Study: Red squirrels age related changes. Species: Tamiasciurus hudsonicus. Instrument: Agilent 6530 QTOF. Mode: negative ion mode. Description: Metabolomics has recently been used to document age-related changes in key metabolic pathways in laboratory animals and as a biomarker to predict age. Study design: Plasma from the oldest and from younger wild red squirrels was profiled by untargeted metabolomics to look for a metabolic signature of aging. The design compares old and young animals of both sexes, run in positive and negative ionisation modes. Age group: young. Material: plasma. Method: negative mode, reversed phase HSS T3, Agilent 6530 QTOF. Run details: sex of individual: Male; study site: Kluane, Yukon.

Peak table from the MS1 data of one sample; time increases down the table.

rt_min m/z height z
13.67 169.087 4.3e3 -
13.67 327.144 2.1e3 -
13.69 513.271 8.5e3 1
13.70 199.133 1.8e3 -
13.70 359.171 7.3e3 1
13.71 512.266 1.9e3 -
13.72 311.899 1.8e3 -
13.73 309.902 1.8e3 -
13.73 149.060 1.5e3 -
13.74 509.238 1.6e3 1
13.75 511.254 1.6e3 -
13.75 217.047 1.5e3 -
13.75 887.242 1.7e3 1
13.76 130.948 2.0e3 -
13.77 187.133 2.6e3 -
13.79 327.146 4.2e3 1
13.79 237.081 3.8e3 -
13.79 238.076 3.7e3 -
13.79 525.238 1.7e3 1
13.79 229.143 1.6e3 -
13.80 387.203 1.1e4 1
13.80 221.844 1.6e3 -
13.82 242.944 1.5e3 -
13.84 188.111 7.6e3 1
13.85 419.228 1.8e3 -
13.85 215.869 2.1e3 -
13.85 295.155 1.5e3 1
13.86 375.182 2.2e3 1
13.86 304.066 2.0e3 -
13.87 493.244 3.5e3 1
13.87 303.147 2.2e3 -
13.88 291.159 1.6e3 -
13.91 385.187 8.2e3 1
13.92 267.848 1.5e3 -
13.93 411.089 3.3e3 1
13.94 346.223 1.6e3 -
13.99 411.201 1.5e3 -
14.01 263.072 2.2e3 -
14.02 513.270 5.2e3 1
14.02 493.156 2.4e3 1
14.02 441.121 1.6e3 -
14.03 331.191 2.5e3 1
14.05 424.198 4.8e3 1
14.05 225.113 3.5e3 1
14.05 475.195 1.9e3 1
14.09 229.144 9.1e3 1
14.09 667.333 3.6e3 -
14.09 303.145 2.2e3 1
14.10 134.869 1.6e3 -
14.10 385.187 2.9e3 1
14.13 493.244 7.7e3 1
14.13 509.239 3.8e3 1
14.13 343.141 2.1e3 -
14.14 431.227 1.5e3 -
14.15 415.177 4.1e3 1
14.15 313.121 2.0e3 -
14.16 562.294 1.5e3 1
14.17 219.847 1.9e3 -
14.19 349.201 3.9e3 1
14.24 269.045 2.7e3 1
14.25 134.866 1.6e3 -
14.28 242.945 1.9e3 -
14.29 183.103 1.8e3 -
14.30 427.161 1.9e3 -
14.30 668.337 1.5e3 -
14.31 215.869 1.8e3 -
14.34 235.095 1.5e3 -
14.35 213.113 1.1e4 1
14.35 199.134 3.2e3 -
14.35 343.140 9.0e3 1
14.35 228.160 6.9e3 1
14.40 351.217 4.8e3 1
14.40 509.240 2.8e3 -
14.40 365.196 1.6e3 -
14.40 134.866 1.5e3 -
14.44 252.073 7.8e3 1
14.45 521.239 1.6e3 -
14.48 173.118 6.0e3 1
14.50 582.272 1.9e3 1
14.50 130.947 3.0e3 -
14.50 221.843 1.5e3 -
14.51 387.200 1.6e3 1
14.55 409.187 3.7e3 1
14.56 187.133 1.8e3 -
14.57 367.212 2.7e3 1
14.59 377.196 2.3e3 -
14.60 347.187 2.2e3 1
14.61 539.251 2.3e3 1
14.63 299.057 3.9e3 1
14.63 465.177 3.8e3 1
14.63 229.144 2.8e3 1
14.63 527.249 2.1e3 1
14.64 213.113 3.5e3 1
14.65 509.238 1.6e3 -
14.65 207.930 1.5e3 -
14.66 321.077 7.5e3 -
14.66 667.334 2.2e3 1
14.69 322.080 1.8e3 -
14.70 519.185 3.0e3 1
14.70 242.946 1.5e3 -
